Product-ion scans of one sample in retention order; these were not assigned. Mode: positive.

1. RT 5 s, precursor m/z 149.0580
105.034 ... 12%
123.018 ... 5%
130.012 ... 7%
130.086 ... 7%
131.921 ... 4%
149.058 ... 100%

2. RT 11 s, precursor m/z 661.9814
200.963 ... 8%
234.956 ... 10%
435.842 ... 7%
495.842 ... 8%
519.461 ... 7%
547.364 ... 8%
566.504 ... 8%
581.770 ... 7%
585.230 ... 8%
605.413 ... 9%
622.028 ... 13%
630.199 ... 9%
659.989 ... 100%
661.990 ... 8%

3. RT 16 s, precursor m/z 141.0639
81.040 ... 2%
95.055 ... 8%
96.063 ... 3%
96.079 ... 7%
98.026 ... 3%
119.024 ... 3%
123.054 ... 32%
124.060 ... 2%
141.064 ... 100%

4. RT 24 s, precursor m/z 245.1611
115.087 ... 4%
149.026 ... 9%
157.094 ... 6%
158.077 ... 25%
158.129 ... 7%
168.063 ... 4%
175.109 ... 12%
176.993 ... 4%
203.154 ... 4%
204.979 ... 4%
211.114 ... 5%
214.114 ... 7%
215.120 ... 4%
245.161 ... 100%

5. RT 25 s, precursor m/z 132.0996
86.093 ... 100%
87.099 ... 4%
101.006 ... 5%
122.016 ... 3%
132.099 ... 70%

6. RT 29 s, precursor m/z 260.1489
85.024 ... 24%
99.041 ... 28%
117.056 ... 12%
130.050 ... 13%
155.972 ... 5%
163.033 ... 5%
185.079 ... 5%
200.003 ... 5%
201.001 ... 6%
201.076 ... 9%
213.967 ... 5%
244.113 ... 6%
255.941 ... 6%
260.151 ... 100%

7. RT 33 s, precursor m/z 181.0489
83.019 ... 7%
120.963 ... 6%
126.032 ... 9%
135.068 ... 11%
138.955 ... 5%
139.964 ... 5%
141.957 ... 4%
149.019 ... 23%
153.056 ... 5%
155.054 ... 9%
157.971 ... 5%
158.931 ... 6%
159.969 ... 19%
181.049 ... 100%

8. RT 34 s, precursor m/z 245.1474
86.091 ... 24%
118.080 ... 14%
132.063 ... 100%
134.043 ... 6%
155.047 ... 12%
163.043 ... 8%
171.115 ... 8%
180.047 ... 7%
181.074 ... 24%
184.057 ... 9%
204.968 ... 7%
212.039 ... 7%
226.053 ... 60%
226.139 ... 7%

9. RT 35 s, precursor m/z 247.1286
84.040 ... 27%
118.084 ... 84%
119.085 ... 11%
130.049 ... 20%
132.079 ... 4%
133.074 ... 4%
143.118 ... 4%
154.942 ... 6%
172.094 ... 5%
184.095 ... 31%
229.055 ... 4%
229.118 ... 9%
230.102 ... 32%
247.130 ... 100%

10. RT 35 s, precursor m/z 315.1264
105.030 ... 9%
114.063 ... 9%
140.032 ... 10%
149.057 ... 100%
152.060 ... 7%
154.941 ... 7%
166.048 ... 9%
170.094 ... 10%
185.063 ... 8%
193.087 ... 10%
227.954 ... 7%
232.881 ... 6%
263.040 ... 6%
279.901 ... 7%

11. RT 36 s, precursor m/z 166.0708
84.955 ... 7%
120.054 ... 6%
120.079 ... 9%
124.048 ... 8%
125.979 ... 4%
132.077 ... 4%
142.031 ... 5%
148.037 ... 9%
149.039 ... 16%
152.068 ... 27%
166.071 ... 100%

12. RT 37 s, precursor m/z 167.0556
103.052 ... 1%
110.032 ... 3%
120.078 ... 24%
121.082 ... 3%
131.047 ... 1%
143.997 ... 1%
149.056 ... 1%
167.055 ... 100%

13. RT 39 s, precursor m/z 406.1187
141.062 ... 5%
142.934 ... 7%
166.087 ... 24%
167.088 ... 5%
229.016 ... 4%
241.923 ... 4%
284.883 ... 4%
342.060 ... 4%
343.126 ... 100%
344.129 ... 13%
345.134 ... 4%
375.122 ... 5%
384.913 ... 4%
406.117 ... 23%

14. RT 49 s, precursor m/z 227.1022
116.068 ... 27%
159.955 ... 4%
181.092 ... 12%
186.955 ... 8%
188.940 ... 6%
192.116 ... 5%
204.963 ... 6%
209.092 ... 13%
209.933 ... 6%
211.060 ... 5%
215.028 ... 3%
220.994 ... 6%
224.950 ... 8%
227.104 ... 100%

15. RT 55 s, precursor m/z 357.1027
124.048 ... 11%
163.071 ... 10%
181.073 ... 100%
182.073 ... 13%
185.087 ... 8%
223.080 ... 15%
232.923 ... 6%
235.072 ... 11%
247.083 ... 18%
247.108 ... 7%
262.885 ... 7%
279.090 ... 7%
294.934 ... 6%
316.900 ... 6%

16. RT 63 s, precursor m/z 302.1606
85.024 ... 6%
86.028 ... 5%
120.966 ... 6%
141.056 ... 6%
142.939 ... 4%
154.945 ... 5%
171.068 ... 5%
197.080 ... 14%
198.081 ... 5%
243.095 ... 9%
250.927 ... 5%
267.883 ... 4%
300.290 ... 4%
302.162 ... 100%

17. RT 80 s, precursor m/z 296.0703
89.038 ... 3%
130.021 ... 4%
130.049 ... 25%
134.046 ... 2%
167.027 ... 100%
168.032 ... 17%
169.008 ... 4%
174.982 ... 2%
187.091 ... 3%
194.921 ... 3%
236.074 ... 3%
248.932 ... 4%
274.899 ... 3%
296.069 ... 15%

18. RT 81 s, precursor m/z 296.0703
78.981 ... 2%
88.036 ... 6%
118.917 ... 4%
130.047 ... 24%
131.049 ... 3%
150.964 ... 2%
167.027 ... 100%
168.029 ... 19%
169.023 ... 3%
207.054 ... 3%
215.006 ... 2%
228.988 ... 3%
279.010 ... 5%
296.072 ... 18%

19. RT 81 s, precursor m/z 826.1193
188.072 ... 16%
189.072 ... 4%
190.075 ... 4%
205.098 ... 30%
206.106 ... 10%
282.847 ... 5%
328.824 ... 5%
583.146 ... 4%
622.029 ... 100%
623.037 ... 13%
624.039 ... 4%
645.015 ... 3%
689.139 ... 5%
747.012 ... 4%

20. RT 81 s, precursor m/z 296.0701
84.041 ... 14%
88.036 ... 3%
130.048 ... 39%
131.050 ... 10%
134.049 ... 6%
167.026 ... 100%
168.030 ... 12%
168.121 ... 4%
169.027 ... 9%
197.066 ... 7%
197.127 ... 3%
232.912 ... 3%
238.011 ... 3%
296.071 ... 13%

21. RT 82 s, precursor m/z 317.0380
97.067 ... 7%
105.041 ... 10%
149.059 ... 100%
150.062 ... 14%
196.934 ... 9%
214.955 ... 6%
227.086 ... 8%
228.890 ... 7%
232.972 ... 6%
234.913 ... 7%
247.009 ... 8%
271.048 ... 10%
276.088 ... 10%
284.981 ... 7%

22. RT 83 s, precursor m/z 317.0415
105.029 ... 5%
149.058 ... 100%
150.070 ... 11%
187.068 ... 6%
195.032 ... 5%
197.065 ... 6%
198.102 ... 7%
232.982 ... 14%
244.971 ... 5%
256.033 ... 6%
274.085 ... 5%
274.979 ... 5%
302.954 ... 9%
314.987 ... 5%

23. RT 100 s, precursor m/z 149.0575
88.951 ... 14%
149.059 ... 100%

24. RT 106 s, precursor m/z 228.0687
86.092 ... 3%
90.972 ... 3%
116.068 ... 2%
123.091 ... 2%
125.942 ... 2%
150.054 ... 14%
151.056 ... 2%
181.023 ... 3%
181.076 ... 4%
182.076 ... 2%
195.053 ... 2%
198.080 ... 12%
204.968 ... 3%
228.068 ... 100%

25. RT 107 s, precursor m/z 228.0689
122.054 ... 1%
150.054 ... 10%
162.054 ... 2%
163.061 ... 2%
163.946 ... 2%
168.072 ... 1%
180.064 ... 3%
181.073 ... 6%
181.175 ... 1%
181.950 ... 1%
198.077 ... 9%
199.084 ... 1%
214.060 ... 1%
228.069 ... 100%

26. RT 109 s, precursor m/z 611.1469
135.051 ... 8%
148.069 ... 8%
150.091 ... 7%
268.111 ... 8%
283.131 ... 68%
314.092 ... 13%
340.829 ... 14%
435.112 ... 10%
442.777 ... 8%
444.132 ... 12%
459.178 ... 7%
490.121 ... 34%
491.136 ... 8%
611.147 ... 100%

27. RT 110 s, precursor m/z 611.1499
127.086 ... 6%
135.053 ... 6%
148.049 ... 6%
149.084 ... 7%
268.106 ... 10%
282.123 ... 7%
283.129 ... 45%
314.099 ... 16%
444.143 ... 26%
459.176 ... 18%
490.090 ... 10%
490.133 ... 63%
491.130 ... 8%
611.147 ... 100%

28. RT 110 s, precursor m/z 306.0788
85.025 ... 68%
103.037 ... 13%
113.018 ... 18%
131.032 ... 29%
135.053 ... 28%
136.072 ... 36%
148.060 ... 30%
149.082 ... 30%
238.094 ... 16%
240.109 ... 14%
268.107 ... 48%
283.133 ... 100%
284.134 ... 21%
304.176 ... 18%

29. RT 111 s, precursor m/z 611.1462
193.043 ... 6%
268.107 ... 12%
269.307 ... 6%
283.132 ... 36%
284.136 ... 10%
314.091 ... 6%
437.122 ... 5%
444.140 ... 13%
490.131 ... 62%
491.140 ... 22%
491.204 ... 6%
494.805 ... 7%
515.992 ... 6%
611.149 ... 100%

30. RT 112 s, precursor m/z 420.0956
154.021 ... 5%
166.048 ... 7%
181.072 ... 100%
226.057 ... 8%
244.064 ... 80%
246.071 ... 5%
277.846 ... 6%
318.948 ... 5%
329.985 ... 6%
335.943 ... 7%
336.109 ... 7%
357.113 ... 18%
415.910 ... 5%
420.099 ... 26%

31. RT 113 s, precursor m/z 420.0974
122.058 ... 10%
150.057 ... 10%
163.064 ... 7%
181.075 ... 62%
244.007 ... 8%
244.063 ... 100%
245.068 ... 9%
246.058 ... 7%
278.911 ... 7%
288.900 ... 8%
314.894 ... 7%
338.999 ... 8%
357.109 ... 8%
420.098 ... 14%

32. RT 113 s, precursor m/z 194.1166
133.084 ... 7%
135.044 ... 20%
161.076 ... 8%
170.911 ... 9%
172.953 ... 6%
172.977 ... 8%
182.056 ... 6%
183.082 ... 10%
190.954 ... 7%
194.117 ... 100%

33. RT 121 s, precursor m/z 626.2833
286.140 ... 4%
383.200 ... 2%
413.980 ... 2%
477.001 ... 3%
477.989 ... 2%
541.006 ... 5%
559.019 ... 3%
568.746 ... 2%
622.030 ... 9%
623.031 ... 100%
624.034 ... 33%
626.284 ... 16%

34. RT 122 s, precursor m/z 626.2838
267.940 ... 2%
448.196 ... 2%
540.006 ... 2%
541.010 ... 5%
553.263 ... 3%
569.263 ... 2%
622.028 ... 6%
623.033 ... 100%
624.035 ... 27%
626.285 ... 13%

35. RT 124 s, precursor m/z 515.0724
268.110 ... 10%
282.124 ... 33%
283.130 ... 22%
284.139 ... 3%
314.094 ... 11%
315.101 ... 5%
348.061 ... 5%
363.088 ... 9%
364.102 ... 4%
394.051 ... 10%
435.116 ... 100%
436.123 ... 24%
437.112 ... 6%
515.073 ... 11%

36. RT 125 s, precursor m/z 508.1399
151.098 ... 50%
172.978 ... 8%
180.043 ... 18%
191.900 ... 9%
198.056 ... 100%
199.061 ... 13%
205.098 ... 9%
314.101 ... 10%
332.111 ... 12%
414.188 ... 11%
435.950 ... 10%
464.826 ... 10%
506.136 ... 15%
508.144 ... 40%

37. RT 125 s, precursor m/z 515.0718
198.061 ... 10%
201.059 ... 12%
282.129 ... 26%
283.131 ... 37%
284.135 ... 12%
315.095 ... 13%
364.089 ... 9%
394.050 ... 16%
435.115 ... 100%
436.112 ... 13%
437.116 ... 14%
512.735 ... 10%
512.991 ... 17%
515.074 ... 10%

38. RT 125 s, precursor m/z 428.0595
130.049 ... 13%
152.068 ... 27%
167.091 ... 84%
169.093 ... 8%
182.080 ... 6%
196.042 ... 9%
214.052 ... 100%
215.061 ... 22%
216.064 ... 8%
217.060 ... 10%
246.180 ... 8%
297.143 ... 7%
361.997 ... 10%
384.985 ... 7%

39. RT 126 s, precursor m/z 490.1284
113.021 ... 3%
160.950 ... 3%
182.069 ... 3%
191.026 ... 3%
224.038 ... 5%
255.111 ... 4%
314.058 ... 4%
314.096 ... 87%
315.101 ... 24%
316.095 ... 8%
346.124 ... 3%
373.084 ... 3%
429.685 ... 4%
490.127 ... 100%

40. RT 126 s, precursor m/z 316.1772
81.062 ... 7%
85.027 ... 21%
137.060 ... 12%
144.096 ... 6%
149.058 ... 100%
150.064 ... 6%
154.096 ... 6%
154.930 ... 7%
175.067 ... 8%
239.099 ... 6%
258.855 ... 7%
291.902 ... 6%
314.096 ... 34%
316.179 ... 75%

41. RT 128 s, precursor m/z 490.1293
85.021 ... 2%
132.978 ... 2%
150.083 ... 2%
160.067 ... 3%
182.058 ... 2%
241.097 ... 3%
281.118 ... 2%
282.113 ... 2%
297.142 ... 2%
314.096 ... 74%
315.101 ... 17%
343.156 ... 3%
425.513 ... 2%
490.128 ... 100%

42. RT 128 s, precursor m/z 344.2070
83.043 ... 15%
142.946 ... 16%
151.087 ... 20%
157.990 ... 19%
163.073 ... 26%
169.048 ... 16%
197.127 ... 17%
199.084 ... 15%
224.085 ... 18%
300.111 ... 19%
311.089 ... 32%
334.960 ... 20%
342.235 ... 29%
344.209 ... 100%

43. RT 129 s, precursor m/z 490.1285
120.089 ... 2%
182.064 ... 2%
255.118 ... 2%
266.091 ... 3%
270.112 ... 2%
277.084 ... 2%
287.100 ... 2%
304.987 ... 2%
312.080 ... 2%
314.096 ... 75%
315.101 ... 12%
316.096 ... 3%
434.218 ... 2%
490.128 ... 100%

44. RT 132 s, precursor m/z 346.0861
135.053 ... 21%
136.073 ... 4%
152.069 ... 20%
167.093 ... 43%
180.064 ... 4%
181.070 ... 5%
182.081 ... 4%
184.096 ... 11%
196.041 ... 8%
212.037 ... 26%
214.053 ... 73%
215.055 ... 5%
313.106 ... 13%
346.087 ... 100%

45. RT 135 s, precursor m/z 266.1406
85.026 ... 40%
105.041 ... 5%
116.072 ... 7%
123.052 ... 6%
130.050 ... 9%
151.097 ... 15%
152.027 ... 7%
168.080 ... 6%
190.969 ... 7%
195.026 ... 6%
207.008 ... 8%
207.063 ... 33%
241.998 ... 6%
266.140 ... 100%

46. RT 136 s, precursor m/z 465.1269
283.096 ... 3%
288.199 ... 11%
295.122 ... 3%
298.118 ... 84%
299.124 ... 32%
300.123 ... 4%
313.143 ... 60%
314.143 ... 8%
344.108 ... 22%
345.110 ... 5%
384.092 ... 3%
433.413 ... 3%
443.508 ... 3%
465.126 ... 100%

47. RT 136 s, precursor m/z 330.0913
138.090 ... 2%
149.060 ... 4%
153.053 ... 2%
162.110 ... 3%
168.101 ... 4%
186.107 ... 2%
239.088 ... 2%
264.081 ... 1%
270.134 ... 2%
272.121 ... 3%
282.090 ... 3%
314.060 ... 1%
315.071 ... 2%
330.091 ... 100%

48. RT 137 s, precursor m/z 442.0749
122.095 ... 16%
135.056 ... 15%
151.097 ... 89%
152.066 ... 11%
180.044 ... 22%
198.058 ... 100%
199.061 ... 11%
258.195 ... 11%
264.124 ... 10%
268.131 ... 14%
303.081 ... 16%
364.095 ... 28%
365.095 ... 12%
442.071 ... 24%

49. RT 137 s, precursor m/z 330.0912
85.026 ... 2%
149.058 ... 19%
151.070 ... 3%
152.072 ... 2%
168.094 ... 3%
197.051 ... 2%
203.023 ... 2%
242.089 ... 3%
262.990 ... 3%
264.078 ... 3%
272.121 ... 3%
282.088 ... 3%
314.061 ... 5%
330.091 ... 100%

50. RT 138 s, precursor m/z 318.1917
83.082 ... 5%
85.025 ... 4%
109.100 ... 3%
139.072 ... 12%
150.052 ... 6%
150.091 ... 5%
157.082 ... 13%
158.091 ... 4%
175.097 ... 5%
182.063 ... 8%
241.105 ... 8%
259.121 ... 6%
316.108 ... 15%
318.193 ... 100%

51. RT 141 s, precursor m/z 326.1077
148.056 ... 16%
152.069 ... 35%
179.055 ... 20%
182.049 ... 33%
183.116 ... 26%
225.121 ... 17%
239.057 ... 20%
243.049 ... 20%
248.089 ... 20%
251.016 ... 17%
267.148 ... 20%
283.095 ... 20%
298.120 ... 100%
313.145 ... 69%

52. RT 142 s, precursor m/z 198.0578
99.077 ... 6%
122.044 ... 6%
123.071 ... 8%
150.087 ... 10%
150.105 ... 5%
166.034 ... 5%
166.055 ... 7%
171.066 ... 8%
172.136 ... 6%
173.977 ... 6%
179.017 ... 5%
180.047 ... 45%
181.045 ... 9%
198.060 ... 100%

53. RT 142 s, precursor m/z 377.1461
117.050 ... 2%
122.073 ... 2%
145.072 ... 1%
153.075 ... 2%
167.106 ... 3%
186.107 ... 2%
195.120 ... 3%
198.107 ... 2%
229.084 ... 1%
229.124 ... 2%
243.088 ... 29%
244.091 ... 4%
256.047 ... 2%
377.147 ... 100%

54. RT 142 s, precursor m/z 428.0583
87.043 ... 5%
136.076 ... 12%
137.074 ... 6%
151.097 ... 100%
152.103 ... 13%
168.100 ... 9%
180.047 ... 6%
198.057 ... 38%
205.084 ... 4%
251.129 ... 15%
254.996 ... 4%
347.097 ... 8%
348.102 ... 12%
428.060 ... 22%

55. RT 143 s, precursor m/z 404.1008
133.082 ... 2%
141.014 ... 2%
157.047 ... 5%
167.034 ... 2%
181.071 ... 3%
185.044 ... 2%
199.079 ... 2%
203.092 ... 2%
209.152 ... 5%
228.068 ... 32%
229.059 ... 2%
230.073 ... 2%
385.201 ... 4%
404.101 ... 100%

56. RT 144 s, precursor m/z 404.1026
113.026 ... 3%
125.094 ... 4%
149.090 ... 5%
157.051 ... 8%
159.030 ... 3%
181.071 ... 3%
209.153 ... 13%
210.158 ... 3%
228.068 ... 39%
229.067 ... 5%
251.060 ... 3%
343.066 ... 3%
385.205 ... 12%
404.100 ... 100%

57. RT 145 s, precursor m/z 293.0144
193.992 ... 5%
203.065 ... 7%
230.096 ... 7%
234.007 ... 6%
242.021 ... 6%
249.994 ... 6%
255.148 ... 6%
265.064 ... 7%
267.101 ... 6%
270.028 ... 7%
276.069 ... 6%
277.126 ... 7%
290.072 ... 12%
293.016 ... 100%

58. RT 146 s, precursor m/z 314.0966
120.077 ... 3%
149.056 ... 20%
150.063 ... 2%
169.102 ... 1%
238.113 ... 1%
255.115 ... 2%
266.096 ... 2%
267.092 ... 1%
280.111 ... 3%
280.141 ... 1%
281.117 ... 2%
299.075 ... 3%
312.132 ... 3%
314.096 ... 100%

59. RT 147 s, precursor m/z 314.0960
95.080 ... 1%
105.027 ... 2%
109.099 ... 1%
149.058 ... 17%
150.090 ... 3%
236.080 ... 1%
241.075 ... 2%
241.097 ... 1%
266.095 ... 5%
273.066 ... 1%
281.109 ... 2%
299.076 ... 7%
312.138 ... 3%
314.096 ... 100%

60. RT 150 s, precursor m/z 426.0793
136.073 ... 6%
149.065 ... 4%
150.091 ... 7%
151.096 ... 5%
182.063 ... 44%
183.070 ... 5%
249.148 ... 3%
298.124 ... 2%
313.140 ... 6%
346.068 ... 4%
346.120 ... 100%
347.125 ... 18%
349.138 ... 5%
426.081 ... 69%

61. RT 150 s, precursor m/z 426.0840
150.090 ... 24%
154.083 ... 13%
165.068 ... 12%
182.063 ... 17%
225.073 ... 9%
235.129 ... 9%
240.114 ... 13%
249.141 ... 15%
251.120 ... 10%
313.130 ... 13%
317.079 ... 9%
346.122 ... 100%
348.127 ... 11%
426.078 ... 84%

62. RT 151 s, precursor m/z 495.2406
97.054 ... 7%
203.069 ... 48%
204.079 ... 10%
301.162 ... 8%
310.011 ... 7%
316.156 ... 11%
317.128 ... 8%
320.149 ... 17%
361.972 ... 9%
424.995 ... 10%
437.004 ... 10%
437.237 ... 9%
492.140 ... 9%
495.243 ... 100%

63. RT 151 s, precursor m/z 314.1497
120.076 ... 4%
149.058 ... 36%
150.063 ... 5%
150.090 ... 11%
151.095 ... 5%
168.081 ... 6%
182.062 ... 39%
232.049 ... 3%
283.135 ... 4%
298.106 ... 4%
299.130 ... 7%
312.076 ... 5%
312.137 ... 7%
314.149 ... 100%

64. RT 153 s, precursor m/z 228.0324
122.008 ... 4%
123.079 ... 4%
131.083 ... 4%
167.070 ... 36%
177.995 ... 8%
180.063 ... 8%
180.091 ... 4%
196.002 ... 4%
204.971 ... 5%
206.056 ... 4%
209.083 ... 19%
210.021 ... 65%
211.027 ... 16%
228.032 ... 100%

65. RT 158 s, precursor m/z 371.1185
233.025 ... 9%
252.081 ... 8%
267.137 ... 11%
280.109 ... 13%
297.147 ... 8%
298.116 ... 49%
298.162 ... 10%
299.127 ... 23%
312.134 ... 23%
313.142 ... 35%
314.153 ... 19%
321.038 ... 8%
358.007 ... 8%
371.122 ... 100%

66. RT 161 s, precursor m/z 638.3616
145.058 ... 11%
214.083 ... 19%
232.095 ... 22%
285.151 ... 10%
313.153 ... 17%
331.161 ... 24%
444.247 ... 14%
486.302 ... 16%
543.344 ... 13%
628.824 ... 13%
632.017 ... 25%
632.350 ... 22%
632.690 ... 13%
638.360 ... 100%

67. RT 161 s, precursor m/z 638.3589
117.063 ... 8%
145.059 ... 7%
187.068 ... 7%
303.165 ... 18%
331.161 ... 11%
338.101 ... 7%
486.319 ... 7%
515.272 ... 6%
543.321 ... 7%
571.820 ... 6%
572.313 ... 10%
632.026 ... 7%
633.027 ... 9%
638.359 ... 100%

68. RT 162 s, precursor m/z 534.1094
234.044 ... 9%
273.059 ... 18%
311.046 ... 9%
315.068 ... 9%
327.067 ... 13%
330.966 ... 8%
340.066 ... 48%
341.071 ... 11%
341.128 ... 9%
358.075 ... 40%
360.083 ... 23%
361.085 ... 9%
362.087 ... 9%
534.107 ... 100%

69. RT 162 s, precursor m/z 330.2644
121.026 ... 5%
126.035 ... 7%
149.062 ... 32%
156.978 ... 6%
157.995 ... 5%
198.061 ... 8%
265.062 ... 5%
279.172 ... 5%
292.062 ... 7%
310.113 ... 6%
312.080 ... 8%
328.142 ... 5%
328.210 ... 33%
330.264 ... 100%

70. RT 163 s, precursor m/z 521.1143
234.045 ... 6%
313.141 ... 11%
324.068 ... 9%
329.062 ... 7%
342.088 ... 9%
344.086 ... 7%
345.080 ... 45%
346.079 ... 12%
347.076 ... 21%
378.088 ... 5%
461.136 ... 5%
507.328 ... 6%
518.109 ... 11%
521.115 ... 100%

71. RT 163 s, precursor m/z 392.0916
148.061 ... 5%
149.071 ... 24%
150.054 ... 6%
166.052 ... 2%
180.065 ... 7%
181.075 ... 3%
182.087 ... 3%
184.043 ... 9%
195.021 ... 14%
198.076 ... 22%
244.029 ... 9%
284.103 ... 3%
328.131 ... 24%
392.093 ... 100%

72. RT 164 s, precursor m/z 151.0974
82.015 ... 3%
93.074 ... 4%
120.080 ... 4%
122.094 ... 5%
136.075 ... 100%
137.077 ... 11%
151.099 ... 92%

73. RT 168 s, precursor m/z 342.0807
85.025 ... 13%
105.033 ... 10%
127.030 ... 7%
137.010 ... 8%
163.074 ... 16%
224.054 ... 8%
265.076 ... 11%
297.059 ... 68%
298.060 ... 29%
299.061 ... 13%
324.065 ... 10%
325.073 ... 8%
328.061 ... 9%
342.083 ... 100%

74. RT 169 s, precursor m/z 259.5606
85.004 ... 16%
85.025 ... 100%
97.022 ... 11%
113.019 ... 65%
131.012 ... 15%
131.033 ... 18%
133.060 ... 12%
145.090 ... 12%
159.028 ... 56%
205.036 ... 12%
235.078 ... 21%
238.949 ... 12%
250.035 ... 12%
253.055 ... 15%

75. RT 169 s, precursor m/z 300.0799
76.017 ... 7%
95.048 ... 6%
123.079 ... 9%
185.109 ... 5%
217.141 ... 5%
223.123 ... 8%
241.095 ... 7%
257.045 ... 5%
262.958 ... 5%
265.177 ... 6%
266.091 ... 11%
267.100 ... 6%
284.132 ... 7%
300.082 ... 100%

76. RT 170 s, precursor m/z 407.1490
89.015 ... 5%
155.014 ... 7%
175.142 ... 5%
199.018 ... 7%
215.103 ... 5%
215.143 ... 6%
231.110 ... 100%
231.138 ... 13%
232.110 ... 7%
233.026 ... 26%
274.149 ... 5%
318.115 ... 6%
322.082 ... 11%
340.935 ... 6%

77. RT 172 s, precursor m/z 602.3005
126.053 ... 7%
133.097 ... 4%
138.051 ... 10%
139.036 ... 3%
144.063 ... 6%
168.065 ... 21%
186.075 ... 38%
204.086 ... 100%
205.091 ... 12%
222.094 ... 22%
223.098 ... 6%
243.072 ... 4%
283.240 ... 13%
534.670 ... 9%

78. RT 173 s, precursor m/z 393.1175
86.093 ... 7%
175.085 ... 7%
179.943 ... 6%
196.099 ... 6%
217.085 ... 100%
218.088 ... 20%
235.095 ... 8%
274.185 ... 6%
308.101 ... 7%
320.097 ... 6%
348.007 ... 6%
351.013 ... 6%
355.122 ... 6%
393.118 ... 81%

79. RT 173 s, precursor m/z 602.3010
126.053 ... 10%
138.054 ... 17%
144.064 ... 9%
168.066 ... 31%
186.077 ... 18%
187.082 ... 9%
204.086 ... 100%
205.098 ... 9%
283.241 ... 25%
332.241 ... 6%
337.106 ... 9%
349.235 ... 11%
425.023 ... 7%
489.265 ... 5%

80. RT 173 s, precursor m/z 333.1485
93.068 ... 6%
120.075 ... 5%
149.057 ... 52%
150.092 ... 5%
151.099 ... 5%
152.087 ... 13%
182.063 ... 28%
183.075 ... 6%
237.068 ... 5%
295.195 ... 8%
300.161 ... 5%
331.130 ... 80%
331.230 ... 15%
333.146 ... 100%

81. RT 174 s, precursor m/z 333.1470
105.033 ... 8%
149.058 ... 84%
167.975 ... 7%
182.066 ... 21%
193.124 ... 7%
227.036 ... 7%
258.131 ... 10%
298.148 ... 13%
300.165 ... 14%
313.212 ... 9%
316.132 ... 10%
331.132 ... 98%
331.205 ... 14%
333.142 ... 100%

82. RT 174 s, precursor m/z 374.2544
136.116 ... 9%
149.058 ... 28%
185.123 ... 9%
189.143 ... 10%
237.154 ... 10%
258.198 ... 13%
303.103 ... 9%
308.929 ... 9%
311.189 ... 11%
313.052 ... 10%
314.059 ... 10%
320.277 ... 11%
326.156 ... 9%
374.253 ... 100%

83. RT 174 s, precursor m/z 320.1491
115.051 ... 3%
160.034 ... 4%
188.048 ... 5%
199.893 ... 4%
203.041 ... 8%
203.070 ... 100%
204.071 ... 17%
253.195 ... 4%
261.069 ... 4%
271.206 ... 4%
272.085 ... 5%
283.139 ... 4%
313.209 ... 4%
320.148 ... 23%

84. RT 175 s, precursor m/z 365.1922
123.081 ... 28%
143.083 ... 13%
171.085 ... 12%
183.060 ... 12%
219.092 ... 34%
234.015 ... 12%
254.158 ... 25%
283.206 ... 20%
289.716 ... 13%
295.205 ... 17%
317.194 ... 33%
319.181 ... 13%
331.231 ... 27%
365.194 ... 100%

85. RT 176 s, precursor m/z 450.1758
117.072 ... 7%
171.040 ... 7%
189.054 ... 25%
239.055 ... 10%
239.168 ... 6%
255.217 ... 7%
273.105 ... 7%
274.143 ... 100%
275.150 ... 28%
276.162 ... 13%
343.016 ... 8%
343.058 ... 9%
406.917 ... 7%
450.181 ... 86%

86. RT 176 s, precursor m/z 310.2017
80.056 ... 7%
85.025 ... 15%
87.038 ... 8%
131.083 ... 6%
157.046 ... 9%
159.066 ... 7%
180.980 ... 7%
181.114 ... 8%
252.133 ... 7%
268.112 ... 8%
269.193 ... 6%
290.132 ... 7%
308.205 ... 6%
310.203 ... 100%

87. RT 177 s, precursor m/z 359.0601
152.085 ... 4%
159.071 ... 4%
163.075 ... 8%
245.046 ... 8%
259.057 ... 5%
273.058 ... 5%
275.073 ... 5%
297.055 ... 15%
298.064 ... 6%
299.066 ... 4%
300.070 ... 4%
315.072 ... 6%
357.250 ... 4%
359.060 ... 100%

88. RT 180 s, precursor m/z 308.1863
85.026 ... 27%
105.065 ... 3%
121.099 ... 3%
123.042 ... 6%
144.101 ... 5%
145.100 ... 2%
147.080 ... 10%
149.094 ... 5%
157.049 ... 6%
165.088 ... 12%
249.112 ... 35%
250.115 ... 8%
251.129 ... 8%
308.187 ... 100%

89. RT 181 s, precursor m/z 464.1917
101.025 ... 2%
137.058 ... 3%
203.067 ... 17%
204.072 ... 6%
288.160 ... 100%
289.161 ... 16%
290.162 ... 3%
314.205 ... 2%
379.094 ... 3%
464.194 ... 65%

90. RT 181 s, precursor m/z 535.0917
150.011 ... 6%
275.219 ... 8%
276.203 ... 9%
281.126 ... 7%
313.051 ... 23%
314.062 ... 7%
351.417 ... 6%
359.057 ... 100%
360.033 ... 6%
360.061 ... 18%
361.059 ... 33%
369.114 ... 6%
435.663 ... 7%
535.088 ... 28%

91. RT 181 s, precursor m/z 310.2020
85.025 ... 23%
86.026 ... 1%
95.083 ... 1%
105.067 ... 2%
121.099 ... 4%
144.099 ... 2%
149.097 ... 3%
157.048 ... 10%
249.112 ... 2%
250.115 ... 2%
251.131 ... 15%
252.134 ... 2%
308.184 ... 5%
310.203 ... 100%

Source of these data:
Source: Homo sapiens
Mass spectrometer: maXis
Clinical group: healthy
Material: urine
Title: DrugMetabolism
Accession: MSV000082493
